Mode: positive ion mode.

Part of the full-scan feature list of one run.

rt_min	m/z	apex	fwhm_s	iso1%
3.50	177.050	4.3e1	8	-
3.52	186.980	6.8e1	5	-
3.54	130.159	7.0e1	3	-
3.54	142.991	4.7e1	12	-
3.54	149.022	3.6e1	5	-
3.54	384.837	3.3e1	14	-
3.56	139.988	6.8e1	28	-
3.58	140.995	8.1e1	8	-
3.58	149.934	6.1e1	7	-
3.59	140.950	6.7e1	8	-
3.59	125.967	5.6e1	16	-
3.59	114.956	4.7e1	9	-
3.62	142.987	4.4e1	4	-
3.62	130.966	3.8e1	11	-
3.64	114.960	4.4e1	2	-
3.65	133.975	4.5e1	41	-
3.67	186.971	1.0e2	6	-
3.67	149.023	3.7e1	3	-
3.68	530.053	1.3e2	3	-
3.68	770.170	7.2e1	3	-
3.68	653.080	5.7e1	3	-
3.68	794.133	4.2e1	3	-
3.68	124.983	3.7e1	2	-
3.69	651.083	1.3e2	2	-
3.69	843.143	5.9e1	3	-
3.69	532.053	5.2e1	4	-
3.69	441.156	4.3e1	3	-
3.69	198.109	3.4e1	4	-
3.70	297.082	3.9e1	14	-
3.72	142.991	4.3e1	32	-
3.73	147.933	5.7e1	10	-
3.73	149.024	4.4e1	6	-
3.74	507.988	3.6e1	4	-
3.75	491.994	5.4e1	3	-
3.75	149.931	5.0e1	5	-
3.75	142.988	4.0e1	6	-
3.75	157.007	1.2e2	2	-
3.75	177.053	5.8e1	15	-
3.75	479.986	4.5e1	3	-
3.75	178.988	4.3e1	5	-
3.75	423.119	4.2e1	5	-
3.77	113.965	9.1e1	69	-
3.77	207.063	6.4e1	3	-
3.79	137.965	6.1e1	105	-
3.80	178.992	4.2e1	10	-
3.81	114.960	5.1e1	6	-
3.81	130.967	4.4e1	21	-
3.81	263.540	9.6e1	3	-
3.81	487.186	4.1e1	4	-
3.81	526.078	3.9e1	3	-
3.82	294.093	5.0e1	3	-
3.82	264.537	3.7e1	4	-
3.82	119.959	3.3e1	51	-
3.84	233.082	9.0e1	3	-
3.84	149.021	3.4e1	7	-
3.87	538.985	1.2e2	4	-
3.87	139.986	5.0e1	3	-
3.87	380.101	4.9e1	3	-
3.87	452.033	4.9e1	3	-
3.88	334.015	1.1e2	5	-
3.88	161.080	1.0e2	4	-
3.88	532.996	9.2e1	4	-
3.88	540.988	4.6e1	4	-
3.88	219.056	4.4e1	3	-
3.89	431.106	7.2e1	4	-
3.89	269.060	6.3e1	4	-
3.89	185.070	3.7e1	3	-
3.90	207.065	7.5e1	4	-
3.91	209.152	4.5e1	3	-
3.92	291.173	9.0e1	4	-
3.92	177.054	6.4e1	9	-
3.92	530.218	3.6e1	4	-
3.92	140.993	9.3e1	20	-
3.93	838.382	6.9e1	3	-
3.94	425.156	8.8e1	3	-
3.94	208.143	8.1e1	3	-
3.95	489.123	1.2e2	4	22
3.95	176.967	9.8e1	4	-
3.95	189.126	8.6e1	2	-
3.95	236.989	7.7e1	4	-
3.95	149.096	5.1e1	2	-
3.97	843.321	6.4e1	2	-
3.97	177.057	4.6e1	5	-
3.97	354.113	3.5e1	3	-
3.98	137.965	5.7e1	12	-
4.02	140.952	8.4e1	44	-
4.05	757.206	7.4e1	4	-
4.07	125.965	5.5e1	13	-
4.08	140.993	7.9e1	4	-
4.08	251.089	5.0e1	3	-
4.08	225.150	3.5e1	3	-
4.09	319.114	7.5e1	4	-
4.09	175.026	6.2e1	4	-
4.09	334.070	5.4e1	3	-
4.09	279.010	4.6e1	4	-
4.09	335.071	3.9e1	4	-
4.09	149.023	3.4e1	14	-
4.10	383.082	1.3e2	3	-
4.10	169.039	1.1e2	3	-
4.10	170.037	5.7e1	3	-
4.11	156.989	4.2e1	4	-
4.12	218.099	8.1e1	4	-
4.12	354.116	4.3e1	3	-
4.13	663.142	1.2e2	3	-
4.13	665.142	5.7e1	4	-
4.14	711.052	7.8e1	2	-
4.14	340.994	6.3e1	3	-
4.14	382.021	1.2e2	3	-
4.14	211.058	1.2e2	4	-
4.14	233.969	8.6e1	4	-
4.14	164.018	4.4e1	4	-
4.14	378.017	3.8e1	2	-
4.15	326.061	6.2e1	4	-
4.15	161.022	4.7e1	3	-
4.18	237.191	1.2e2	4	-
4.19	130.970	3.6e1	7	-
4.19	160.075	3.4e1	4	-
4.20	975.193	6.6e1	3	-
4.20	623.112	5.6e1	2	-
4.21	418.055	1.1e2	3	-
4.21	304.983	9.6e1	3	-
4.21	483.062	7.3e1	2	-
4.21	694.175	7.3e1	3	-
4.21	617.148	6.9e1	3	-
4.21	707.118	6.6e1	4	-
4.21	479.105	6.4e1	2	-
4.21	417.070	6.2e1	5	-
4.21	974.211	5.8e1	3	-
4.21	210.540	5.4e1	5	-
4.21	627.099	5.1e1	3	-
4.21	324.984	3.6e1	5	-
4.21	978.168	3.4e1	3	-
4.21	384.992	3.3e1	6	-
4.22	127.039	1.3e2	3	-
4.22	361.084	1.1e2	4	-
4.22	413.071	9.4e1	3	32
4.22	190.025	9.0e1	3	-
4.22	304.978	8.2e1	5	-
4.22	420.078	6.6e1	3	-
4.22	322.986	6.4e1	4	-
4.22	109.029	5.1e1	3	-
4.22	191.022	4.4e1	3	-
4.22	277.013	4.1e1	2	-
4.22	351.083	4.0e1	4	-
4.22	145.048	3.6e1	4	-
4.22	305.119	3.5e1	3	-
4.22	242.030	3.3e1	3	-
4.23	461.096	3.8e1	3	-
4.23	149.025	3.3e1	9	-
4.25	147.936	7.2e1	31	-
4.25	471.046	3.8e1	3	-
4.25	449.110	3.6e1	4	-
4.26	139.989	6.3e1	7	-
4.26	133.975	4.5e1	32	-
4.27	140.994	1.0e2	15	-
4.27	186.978	8.6e1	9	-
4.27	251.091	6.7e1	2	-
4.27	441.032	4.2e1	4	-
4.28	186.970	1.1e2	7	-
4.28	142.990	4.0e1	13	-
4.30	141.959	7.8e1	23	-
4.31	741.219	7.6e1	4	44
4.31	189.127	6.4e1	3	-
4.32	489.123	8.2e1	2	-
4.32	409.180	6.1e1	3	-
4.33	154.967	8.2e1	84	-
4.33	178.987	4.8e1	12	-
4.33	114.959	4.6e1	22	-
4.34	114.957	3.7e1	3	-
4.35	125.965	6.3e1	71	-
4.35	182.963	5.5e1	29	-
4.35	116.963	3.3e1	7	-
4.41	233.089	1.2e2	4	-
4.41	223.107	9.8e1	4	-
4.41	333.089	7.5e1	4	-
4.41	178.085	4.4e1	3	-
4.41	201.066	3.3e1	3	-
4.43	139.989	7.4e1	5	-
4.44	186.971	9.9e1	7	-
4.45	128.952	3.8e1	15	-
4.46	178.992	5.2e1	36	-
4.47	411.137	6.0e1	3	-
4.48	281.062	5.6e1	3	-
4.48	564.356	4.5e1	3	-
4.48	222.057	4.1e1	3	-
4.48	741.217	3.9e1	4	-
4.49	489.125	1.1e2	3	-
4.49	443.118	6.3e1	4	-
4.49	195.031	5.8e1	2	-
4.49	165.128	5.5e1	3	-
4.49	149.096	4.4e1	2	-
4.50	186.979	7.5e1	4	-
4.51	145.955	1.1e2	89	-
4.51	181.121	6.0e1	3	-
4.51	114.958	4.7e1	21	-
4.51	142.992	4.0e1	6	-
4.52	140.992	9.0e1	6	-
4.52	147.938	6.0e1	9	-
4.52	381.098	6.7e1	6	-
4.53	381.105	8.7e1	3	-
